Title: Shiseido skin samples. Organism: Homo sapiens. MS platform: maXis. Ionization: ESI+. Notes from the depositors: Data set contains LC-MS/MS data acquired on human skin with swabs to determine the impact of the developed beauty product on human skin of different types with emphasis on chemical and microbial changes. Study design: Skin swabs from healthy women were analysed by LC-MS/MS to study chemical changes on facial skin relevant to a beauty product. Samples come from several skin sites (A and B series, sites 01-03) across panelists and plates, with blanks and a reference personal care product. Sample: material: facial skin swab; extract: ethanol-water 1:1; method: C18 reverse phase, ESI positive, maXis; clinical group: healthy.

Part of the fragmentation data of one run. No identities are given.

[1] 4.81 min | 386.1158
|mz|Relative intensity|
|---:|---:|
|109.099|0.921|
|186.901|0.655|
|195.078|0.850|
|229.108|0.691|
|246.148|0.567|
|289.972|0.717|
|293.126|0.770|
|296.844|0.682|
|316.860|0.602|
|319.183|0.938|
|341.209|1.000|
|366.685|0.805|
|367.182|0.637|
|368.886|0.664|
|370.898|0.938|
|374.145|0.894|
|375.203|0.921|
|384.179|0.620|

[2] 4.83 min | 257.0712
|mz|Relative intensity|
|---:|---:|
|169.120|0.836|
|185.148|0.264|
|211.133|0.673|
|221.009|0.364|
|222.940|0.609|
|225.073|1.000|
|238.119|0.164|
|239.123|0.945|
|240.992|0.618|

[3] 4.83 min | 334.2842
|mz|Relative intensity|
|---:|---:|
|111.118|0.352|
|120.056|0.292|
|155.139|0.199|
|177.136|0.168|
|207.061|0.390|
|207.133|0.165|
|209.047|0.296|
|251.244|0.217|
|268.929|0.371|
|280.258|0.483|
|281.904|0.476|
|290.926|0.318|
|298.274|0.573|
|299.272|0.382|
|314.854|0.199|
|316.280|1.000|
|317.021|0.067|
|318.299|0.266|

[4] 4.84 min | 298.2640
|mz|Relative intensity|
|---:|---:|
|109.061|0.034|
|109.084|0.199|
|111.116|0.186|
|111.132|0.165|
|121.100|0.126|
|123.080|0.144|
|211.098|0.133|
|221.194|0.090|
|236.228|0.120|
|254.208|0.056|
|271.955|0.390|
|278.250|0.240|
|280.263|1.000|
|280.972|0.098|
|281.287|0.098|
|296.703|0.077|

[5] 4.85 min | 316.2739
|mz|Relative intensity|
|---:|---:|
|86.057|0.015|
|97.101|0.016|
|109.102|0.027|
|110.106|0.013|
|197.190|0.052|
|214.216|0.027|
|248.236|0.015|
|250.253|0.189|
|251.253|0.018|
|260.238|0.074|
|262.251|0.041|
|263.239|0.031|
|278.249|0.063|
|280.263|1.000|
|281.265|0.221|
|282.264|0.029|
|298.273|0.276|
|299.275|0.072|

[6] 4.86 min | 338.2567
|mz|Relative intensity|
|---:|---:|
|150.026|0.210|
|175.112|0.258|
|181.050|0.341|
|188.921|0.266|
|235.128|0.111|
|284.166|0.290|
|284.882|0.194|
|292.894|0.321|
|300.913|0.437|
|302.965|0.274|
|304.979|0.270|
|320.926|0.246|
|321.256|0.183|
|335.216|0.087|
|336.218|1.000|

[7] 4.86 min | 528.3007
|mz|Relative intensity|
|---:|---:|
|117.090|0.595|
|127.140|0.342|
|131.104|0.498|
|133.085|0.382|
|180.103|0.359|
|243.150|0.372|
|249.095|0.395|
|251.078|0.349|
|304.683|0.339|
|312.833|0.375|
|324.845|0.429|
|480.495|0.359|
|507.502|1.000|
|525.310|0.442|
|525.815|0.538|
|525.854|0.535|
|526.317|0.425|
|526.370|0.478|

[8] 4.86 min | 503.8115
|mz|Relative intensity|
|---:|---:|
|89.062|0.297|
|103.079|0.236|
|117.094|0.790|
|118.084|0.238|
|131.104|0.225|
|133.087|1.000|
|147.099|0.624|
|158.092|0.229|
|177.121|0.245|
|185.051|0.258|
|191.135|0.223|
|207.050|0.242|
|238.147|0.318|
|282.173|0.470|
|290.196|0.255|
|329.887|0.258|
|350.857|0.229|
|479.278|0.225|

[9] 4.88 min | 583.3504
|mz|Relative intensity|
|---:|---:|
|101.058|0.333|
|103.073|0.713|
|117.091|0.656|
|131.106|0.333|
|133.084|0.316|
|147.099|1.000|
|159.099|0.259|
|177.116|0.545|
|292.192|0.228|
|301.158|0.234|
|405.212|0.230|
|447.338|0.215|
|477.259|0.234|
|481.281|0.215|
|566.207|0.369|
|576.453|0.222|
|580.360|0.224|
|581.307|0.354|

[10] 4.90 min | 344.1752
|mz|Relative intensity|
|---:|---:|
|95.088|0.133|
|162.019|1.000|
|163.022|0.092|
|206.037|0.098|
|227.216|0.116|
|237.077|0.118|
|240.225|0.155|
|241.039|0.111|
|247.055|0.075|
|249.073|0.157|
|267.086|0.064|
|273.850|0.117|
|293.206|0.082|
|307.230|0.066|
|322.854|0.068|
|322.922|0.122|
|336.168|0.152|
|336.410|0.169|

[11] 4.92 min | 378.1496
|mz|Relative intensity|
|---:|---:|
|120.076|0.066|
|179.989|0.072|
|194.982|0.061|
|240.232|0.109|
|252.132|0.074|
|257.143|0.065|
|262.143|0.064|
|272.885|0.060|
|298.915|0.055|
|315.072|0.055|
|323.229|0.053|
|359.861|0.081|
|360.151|1.000|
|361.156|0.123|
|361.224|0.064|
|362.150|0.075|
|373.990|0.072|
|376.189|0.058|

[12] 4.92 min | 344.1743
|mz|Relative intensity|
|---:|---:|
|109.064|0.057|
|133.102|0.054|
|162.020|1.000|
|162.066|0.056|
|163.022|0.133|
|164.113|0.077|
|185.122|0.106|
|207.096|0.062|
|226.227|0.063|
|227.202|0.060|
|230.927|0.063|
|233.126|0.072|
|240.228|0.178|
|257.126|0.082|
|263.869|0.066|
|299.288|0.077|
|311.226|0.050|
|324.882|0.075|

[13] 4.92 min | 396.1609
|mz|Relative intensity|
|---:|---:|
|151.106|0.037|
|177.110|0.042|
|190.910|0.040|
|223.131|0.048|
|240.234|0.035|
|255.001|0.031|
|259.162|0.034|
|284.196|0.053|
|286.205|0.050|
|302.201|0.031|
|352.932|0.031|
|360.152|0.300|
|360.219|0.029|
|361.202|0.031|
|378.159|1.000|
|378.409|0.049|
|379.170|0.147|
|380.154|0.055|

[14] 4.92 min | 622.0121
|mz|Relative intensity|
|---:|---:|
|89.055|0.325|
|90.061|0.169|
|103.075|0.266|
|117.087|0.193|
|131.069|0.243|
|133.086|1.000|
|177.108|0.179|
|287.194|0.164|
|289.947|0.281|
|294.843|0.222|
|351.964|0.262|
|391.983|0.184|
|420.851|0.172|
|475.991|0.237|
|477.996|0.248|
|540.006|0.374|
|619.380|0.370|
|620.378|0.249|

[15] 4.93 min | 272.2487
|mz|Relative intensity|
|---:|---:|
|137.001|0.182|
|234.949|0.177|
|239.055|0.153|
|239.238|0.212|
|254.248|1.000|
|254.279|0.262|
|255.102|0.108|
|257.227|0.040|
|262.123|0.286|

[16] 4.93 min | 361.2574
|mz|Relative intensity|
|---:|---:|
|103.071|0.059|
|116.065|0.039|
|150.099|0.060|
|157.104|0.073|
|226.215|1.000|
|227.221|0.356|
|244.074|0.046|
|249.002|0.049|
|254.254|0.043|
|254.910|0.063|
|289.146|0.062|
|297.102|0.080|
|309.684|0.105|
|311.878|0.076|
|313.187|0.076|
|317.262|0.046|
|356.220|0.049|
|359.214|0.121|

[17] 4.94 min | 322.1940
|mz|Relative intensity|
|---:|---:|
|96.996|0.020|
|125.093|0.019|
|139.128|0.019|
|140.037|1.000|
|141.040|0.033|
|141.072|0.019|
|142.032|0.024|
|171.119|0.027|
|183.172|0.030|
|194.150|0.021|
|217.092|0.024|
|240.029|0.019|
|240.225|0.020|
|263.145|0.024|
|274.890|0.025|
|304.948|0.020|
|311.204|0.023|
|320.330|0.019|

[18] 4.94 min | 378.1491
|mz|Relative intensity|
|---:|---:|
|124.110|0.236|
|176.943|0.282|
|196.016|0.343|
|211.135|0.272|
|235.101|0.400|
|237.995|0.286|
|240.224|0.247|
|245.108|0.257|
|259.155|0.272|
|268.015|0.346|
|289.191|0.279|
|320.954|0.250|
|359.239|0.293|
|360.150|1.000|
|360.267|0.300|
|367.179|0.261|
|368.159|0.268|
|371.098|0.318|

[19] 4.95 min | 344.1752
|mz|Relative intensity|
|---:|---:|
|133.067|0.175|
|147.123|0.183|
|159.126|0.220|
|162.022|1.000|
|164.012|0.109|
|196.116|0.129|
|202.104|0.308|
|216.126|0.125|
|226.219|0.185|
|227.109|0.140|
|227.206|0.113|
|233.082|0.158|
|240.240|0.203|
|259.885|0.140|
|327.244|0.148|
|327.889|0.156|
|328.860|0.226|
|333.914|0.234|

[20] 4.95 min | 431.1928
|mz|Relative intensity|
|---:|---:|
|106.072|0.140|
|108.089|0.156|
|120.086|0.114|
|129.053|0.477|
|133.065|0.806|
|134.073|0.278|
|147.066|0.106|
|244.099|0.133|
|247.800|0.177|
|277.129|0.118|
|296.685|0.134|
|297.131|1.000|
|298.134|0.197|
|368.259|0.104|
|379.131|0.106|
|395.178|0.117|
|424.186|0.133|
|429.217|0.125|

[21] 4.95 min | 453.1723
|mz|Relative intensity|
|---:|---:|
|133.082|0.612|
|268.915|0.612|
|271.101|0.626|
|322.177|0.503|
|344.886|0.544|
|359.875|0.558|
|368.885|0.585|
|373.239|0.544|
|378.159|0.497|
|379.332|1.000|
|380.156|0.497|
|391.911|0.599|
|402.376|0.558|
|409.241|0.578|
|426.871|0.565|
|433.477|0.517|
|434.680|0.844|
|451.198|0.912|

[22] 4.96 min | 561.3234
|mz|Relative intensity|
|---:|---:|
|117.091|0.813|
|131.104|0.490|
|133.082|0.859|
|143.099|0.500|
|177.113|1.000|
|221.193|0.469|
|241.137|0.573|
|257.090|0.490|
|285.181|0.479|
|306.813|0.609|
|419.105|0.495|
|423.796|0.724|
|463.297|0.563|
|468.522|0.766|
|495.688|0.703|
|544.313|0.568|
|558.370|0.479|
|559.328|0.615|

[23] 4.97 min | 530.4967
|mz|Relative intensity|
|---:|---:|
|89.059|1.000|
|133.086|0.969|
|149.131|0.360|
|177.107|0.382|
|186.114|0.373|
|279.129|0.518|
|289.886|0.478|
|309.030|0.412|
|352.890|0.509|
|384.372|0.452|
|402.289|0.434|
|480.460|0.491|
|489.506|0.482|
|498.032|0.434|
|498.490|0.960|
|505.235|0.715|
|523.814|0.373|
|528.340|0.360|

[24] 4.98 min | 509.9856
|mz|Relative intensity|
|---:|---:|
|133.081|0.148|
|159.119|0.099|
|184.116|0.118|
|287.150|0.089|
|308.822|0.097|
|312.962|0.128|
|374.855|0.101|
|390.370|0.094|
|416.965|0.108|
|450.517|0.084|
|453.827|0.087|
|483.477|0.122|
|488.801|0.127|
|493.339|0.088|
|498.490|0.517|
|498.999|0.173|
|507.492|1.000|
|508.288|0.144|

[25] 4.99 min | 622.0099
|mz|Relative intensity|
|---:|---:|
|89.057|1.000|
|133.086|0.785|
|168.122|0.398|
|175.094|0.566|
|177.109|0.429|
|229.908|0.284|
|276.205|0.282|
|289.943|0.323|
|290.925|0.369|
|301.095|0.302|
|455.981|0.276|
|457.004|0.305|
|477.985|0.313|
|494.963|0.302|
|513.779|0.292|
|540.007|0.331|
|566.775|0.274|
|619.397|0.333|

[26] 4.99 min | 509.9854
|mz|Relative intensity|
|---:|---:|
|89.060|0.190|
|133.082|0.163|
|210.918|0.174|
|222.144|0.174|
|229.069|0.184|
|334.963|0.161|
|375.817|0.159|
|376.802|0.163|
|395.484|0.488|
|442.495|0.225|
|452.119|0.176|
|453.010|0.161|
|473.375|0.165|
|498.492|0.500|
|498.992|0.304|
|499.072|0.194|
|507.501|1.000|
|507.998|0.221|

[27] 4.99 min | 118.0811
|mz|Relative intensity|
|---:|---:|
|100.023|0.319|
|100.990|1.000|
|102.025|0.847|

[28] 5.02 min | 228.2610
|mz|Relative intensity|
|---:|---:|
|167.104|1.000|
|182.117|0.917|
|191.943|0.927|

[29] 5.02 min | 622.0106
|mz|Relative intensity|
|---:|---:|
|89.059|0.370|
|90.065|0.191|
|102.068|0.188|
|113.055|0.245|
|131.071|0.254|
|133.085|1.000|
|147.100|0.210|
|161.116|0.195|
|173.090|0.197|
|175.096|0.187|
|177.112|0.378|
|221.137|0.282|
|263.154|0.192|
|290.927|0.173|
|311.943|0.242|
|329.955|0.193|
|539.998|0.358|
|575.873|0.182|

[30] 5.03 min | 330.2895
|mz|Relative intensity|
|---:|---:|
|104.095|0.148|
|240.130|0.121|
|253.118|0.146|
|256.068|0.125|
|261.151|0.164|
|262.255|0.105|
|264.268|0.169|
|265.262|0.162|
|268.916|0.125|
|274.250|0.139|
|282.272|0.116|
|294.279|1.000|
|295.857|0.094|
|306.918|0.146|
|310.902|0.173|
|312.296|0.233|
|314.268|0.109|
|319.222|0.221|

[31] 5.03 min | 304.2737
|mz|Relative intensity|
|---:|---:|
|102.051|0.621|
|127.076|0.660|
|139.065|0.555|
|197.052|0.529|
|201.053|0.791|
|218.938|0.503|
|226.888|0.686|
|233.900|1.000|
|266.926|0.111|
|279.134|0.333|
|280.996|0.771|
|286.235|0.568|
|286.278|0.883|
|287.225|0.686|
|287.276|0.621|
|302.058|0.405|
|302.222|0.353|

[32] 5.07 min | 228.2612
|mz|Relative intensity|
|---:|---:|
|91.119|0.137|
|117.998|0.618|
|153.126|0.588|
|209.945|1.000|

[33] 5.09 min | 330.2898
|mz|Relative intensity|
|---:|---:|
|109.100|0.122|
|110.103|0.101|
|209.000|0.087|
|251.052|0.068|
|262.247|0.078|
|264.273|0.118|
|265.277|0.066|
|265.891|0.089|
|271.911|0.072|
|277.261|0.087|
|284.857|0.076|
|289.905|0.085|
|292.265|0.062|
|293.270|0.062|
|294.277|1.000|
|312.285|0.127|
|317.909|0.076|
|319.168|0.085|

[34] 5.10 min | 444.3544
|mz|Relative intensity|
|---:|---:|
|103.072|0.297|
|104.079|0.332|
|161.133|0.372|
|184.181|0.343|
|189.166|0.350|
|246.226|0.297|
|247.235|0.343|
|273.845|0.389|
|283.164|0.329|
|307.260|1.000|
|308.258|0.579|
|359.871|0.314|
|383.257|0.304|
|398.851|0.375|
|414.059|0.329|
|429.343|0.361|
|442.333|0.314|
|442.365|0.482|

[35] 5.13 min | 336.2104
|mz|Relative intensity|
|---:|---:|
|103.046|1.000|
|174.130|0.479|
|199.125|0.697|
|207.071|0.462|
|220.932|0.680|
|256.911|0.790|
|275.150|0.403|
|281.035|0.319|
|281.891|0.244|
|293.212|0.840|
|301.076|0.739|
|312.002|0.966|
|326.300|0.168|

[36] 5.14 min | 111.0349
|mz|Relative intensity|
|---:|---:|
|88.020|0.839|
|90.990|0.339|
|99.008|1.000|

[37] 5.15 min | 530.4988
|mz|Relative intensity|
|---:|---:|
|80.053|0.154|
|89.058|0.985|
|102.068|0.187|
|117.091|0.217|
|133.087|0.897|
|146.020|0.160|
|146.090|0.191|
|155.098|0.182|
|177.113|1.000|
|190.121|0.152|
|265.170|0.209|
|265.200|0.152|
|283.172|0.221|
|284.177|0.146|
|346.939|0.161|
|413.039|0.138|
|444.841|0.223|
|507.996|0.139|

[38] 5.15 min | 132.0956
|mz|Relative intensity|
|---:|---:|
|86.093|1.000|
|113.964|0.700|

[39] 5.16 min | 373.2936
|mz|Relative intensity|
|---:|---:|
|93.067|0.019|
|101.022|0.012|
|115.007|0.016|
|214.956|0.017|
|229.140|0.012|
|253.209|0.017|
|254.247|1.000|
|255.250|0.117|
|256.252|0.025|
|290.858|0.015|
|313.217|0.017|
|330.390|0.017|
|332.884|0.014|
|338.179|0.019|
|342.826|0.014|
|353.963|0.013|
|355.273|0.013|
|371.191|0.013|

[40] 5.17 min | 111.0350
|mz|Relative intensity|
|---:|---:|
|74.931|0.366|
|88.001|1.000|
|88.026|0.575|
|99.015|0.739|

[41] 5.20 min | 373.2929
|mz|Relative intensity|
|---:|---:|
|173.057|0.071|
|195.098|0.073|
|198.974|0.084|
|234.048|0.079|
|235.174|0.080|
|241.111|0.078|
|248.920|0.087|
|254.248|1.000|
|255.251|0.192|
|268.266|0.317|
|269.269|0.201|
|292.005|0.072|
|292.905|0.094|
|301.123|0.065|
|318.883|0.093|
|337.149|0.083|
|371.213|0.081|
|371.324|0.107|

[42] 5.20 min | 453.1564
|mz|Relative intensity|
|---:|---:|
|148.064|0.863|
|151.087|1.000|
|161.121|0.739|
|207.178|0.522|
|252.111|0.399|
|261.102|0.623|
|304.973|0.609|
|309.215|0.479|
|357.154|0.479|
|365.804|0.971|
|412.834|0.710|
|415.215|0.594|
|417.996|0.848|
|433.252|0.623|
|434.177|0.507|
|437.194|0.753|
|445.965|0.471|
|451.155|0.717|

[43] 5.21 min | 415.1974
|mz|Relative intensity|
|---:|---:|
|106.070|0.037|
|117.058|0.058|
|119.084|1.000|
|120.087|0.127|
|123.115|0.042|
|127.038|0.037|
|129.055|0.092|
|133.061|0.058|
|135.077|0.220|
|159.120|0.042|
|281.135|0.054|
|294.904|0.043|
|347.913|0.043|
|363.010|0.044|
|369.174|0.046|
|382.243|0.041|
|397.222|0.039|
|413.258|0.044|

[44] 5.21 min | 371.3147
|mz|Relative intensity|
|---:|---:|
|268.262|1.000|
|269.267|0.168|

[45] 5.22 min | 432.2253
|mz|Relative intensity|
|---:|---:|
|98.984|0.163|
|99.047|0.165|
|119.085|0.603|
|120.084|0.309|
|123.120|0.165|
|135.077|0.243|
|154.031|0.187|
|161.113|0.169|
|225.033|0.191|
|268.838|0.177|
|281.130|0.400|
|329.883|0.247|
|352.196|0.225|
|353.890|0.181|
|397.200|0.209|
|397.860|0.163|
|415.211|1.000|
|416.211|0.291|

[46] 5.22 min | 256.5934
|mz|Relative intensity|
|---:|---:|
|135.080|1.000|
|173.010|0.303|
|184.011|0.443|
|196.054|0.348|
|205.138|0.833|
|225.994|0.195|
|228.928|0.271|
|239.049|0.357|
|239.168|0.299|
|251.066|0.258|
|254.098|0.416|

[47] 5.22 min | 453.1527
|mz|Relative intensity|
|---:|---:|
|89.059|1.000|
|103.078|0.299|
|147.097|0.322|
|177.108|0.366|
|186.044|0.316|
|195.091|0.362|
|211.114|0.446|
|235.160|0.289|
|257.147|0.322|
|265.086|0.382|
|303.176|0.322|
|326.650|0.379|
|347.176|0.285|
|367.182|0.275|
|393.173|0.325|
|404.867|0.325|
|443.719|0.319|
|451.267|0.329|

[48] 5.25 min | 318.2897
|mz|Relative intensity|
|---:|---:|
|77.985|0.159|
|222.036|0.150|
|223.103|0.991|
|232.930|0.628|
|235.078|0.929|
|242.923|0.991|
|247.087|0.991|
|256.932|0.699|
|260.920|0.938|
|264.260|0.177|
|272.890|0.664|
|283.279|0.903|
|295.116|0.602|
|300.284|0.788|
|301.149|0.637|
|309.011|1.000|

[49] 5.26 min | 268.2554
|mz|Relative intensity|
|---:|---:|
|97.098|0.238|
|125.134|0.284|
|195.014|0.341|
|204.905|0.376|
|212.918|0.238|
|248.884|0.156|
|248.942|1.000|
|251.215|0.348|

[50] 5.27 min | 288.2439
|mz|Relative intensity|
|---:|---:|
|99.043|0.471|
|106.083|0.758|
|161.128|0.295|
|163.022|0.423|
|164.108|0.291|
|194.907|0.599|
|220.937|0.353|
|230.933|0.317|
|233.903|0.489|
|234.201|0.075|
|248.125|0.502|
|261.134|0.388|
|266.145|0.282|
|266.952|0.189|
|277.100|0.353|
|288.248|1.000|

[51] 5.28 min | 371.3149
|mz|Relative intensity|
|---:|---:|
|157.093|0.013|
|166.053|0.012|
|183.110|0.010|
|254.247|0.020|
|268.263|1.000|
|269.263|0.120|
|270.271|0.013|
|299.180|0.012|
|307.958|0.011|
|344.876|0.010|
|353.196|0.011|

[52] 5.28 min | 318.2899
|mz|Relative intensity|
|---:|---:|
|151.099|0.630|
|193.122|0.327|
|203.148|0.433|
|223.929|0.558|
|241.937|0.591|
|245.226|0.337|
|245.872|0.486|
|252.257|0.413|
|264.267|0.539|
|265.278|0.327|
|271.975|0.452|
|282.281|0.505|
|283.282|0.327|
|284.109|0.346|
|289.032|0.404|
|300.293|1.000|
|308.002|0.356|
|316.318|0.548|

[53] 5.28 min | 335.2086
|mz|Relative intensity|
|---:|---:|
|117.050|1.000|
|125.093|0.803|
|183.174|0.821|
|201.059|0.632|
|223.059|0.479|
|263.080|0.436|
|296.831|0.436|
|309.123|0.316|
|311.235|0.872|
|317.228|0.581|

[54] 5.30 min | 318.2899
|mz|Relative intensity|
|---:|---:|
|94.066|0.694|
|101.060|0.573|
|105.068|0.402|
|106.051|0.513|
|151.113|0.372|
|227.110|0.332|
|234.228|0.673|
|242.894|0.714|
|242.949|0.367|
|250.916|0.327|
|262.812|0.769|
|273.974|0.367|
|282.279|0.904|
|283.271|0.422|
|300.280|1.000|
|308.908|0.748|
|310.933|0.487|
|316.313|0.628|

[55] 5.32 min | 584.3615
|mz|Relative intensity|
|---:|---:|
|87.047|0.328|
|103.078|1.000|
|124.078|0.288|
|131.106|0.832|
|133.085|0.808|
|133.125|0.331|
|134.088|0.427|
|147.101|0.813|
|147.118|0.315|
|175.102|0.309|
|175.133|0.547|
|177.111|0.608|
|211.053|0.285|
|221.136|0.376|
|225.077|0.293|
|459.516|0.307|
|468.011|0.331|
|478.898|0.333|

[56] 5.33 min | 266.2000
|mz|Relative intensity|
|---:|---:|
|129.067|0.571|
|188.976|0.648|
|220.885|0.912|
|243.126|0.725|
|249.117|0.692|
|249.160|0.944|
|254.189|0.165|
|255.202|0.253|
|257.121|1.000|
|264.119|0.450|

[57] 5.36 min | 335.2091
|mz|Relative intensity|
|---:|---:|
|101.058|0.875|
|133.968|0.687|
|141.944|0.161|
|163.147|0.830|
|215.953|0.794|
|236.857|0.946|
|249.064|0.482|
|249.178|1.000|
|251.002|0.964|
|277.205|0.178|
|291.098|0.786|
|295.146|0.286|
|298.848|0.178|
|298.871|0.357|
|320.047|0.634|
|327.177|0.625|
|328.838|0.625|
|333.210|0.643|

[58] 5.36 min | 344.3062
|mz|Relative intensity|
|---:|---:|
|98.104|0.060|
|123.117|0.069|
|125.093|0.077|
|137.055|0.086|
|212.917|0.076|
|225.220|0.092|
|251.036|0.069|
|274.866|0.058|
|278.288|0.166|
|288.269|0.061|
|298.235|0.065|
|308.293|1.000|
|309.295|0.347|
|310.276|0.066|
|325.085|0.066|
|325.251|0.077|
|326.299|0.265|
|327.319|0.141|

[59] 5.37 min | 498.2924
|mz|Relative intensity|
|---:|---:|
|103.076|0.395|
|133.087|0.855|
|136.917|0.271|
|161.115|0.426|
|175.099|0.318|
|177.110|1.000|
|178.121|0.259|
|191.120|0.262|
|208.065|0.284|
|271.150|0.315|
|315.124|0.302|
|353.221|0.287|
|355.075|0.299|
|398.853|0.309|
|412.670|0.340|
|426.802|0.278|
|463.564|0.376|
|493.837|0.296|

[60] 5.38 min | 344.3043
|mz|Relative intensity|
|---:|---:|
|86.059|0.073|
|111.114|0.063|
|197.011|0.065|
|269.926|0.058|
|276.282|0.061|
|278.284|0.321|
|288.268|0.093|
|290.298|0.110|
|290.895|0.073|
|296.285|0.060|
|306.278|0.172|
|307.296|0.058|
|308.293|1.000|
|308.988|0.068|
|309.298|0.165|
|326.303|0.271|
|327.304|0.065|
|333.081|0.082|
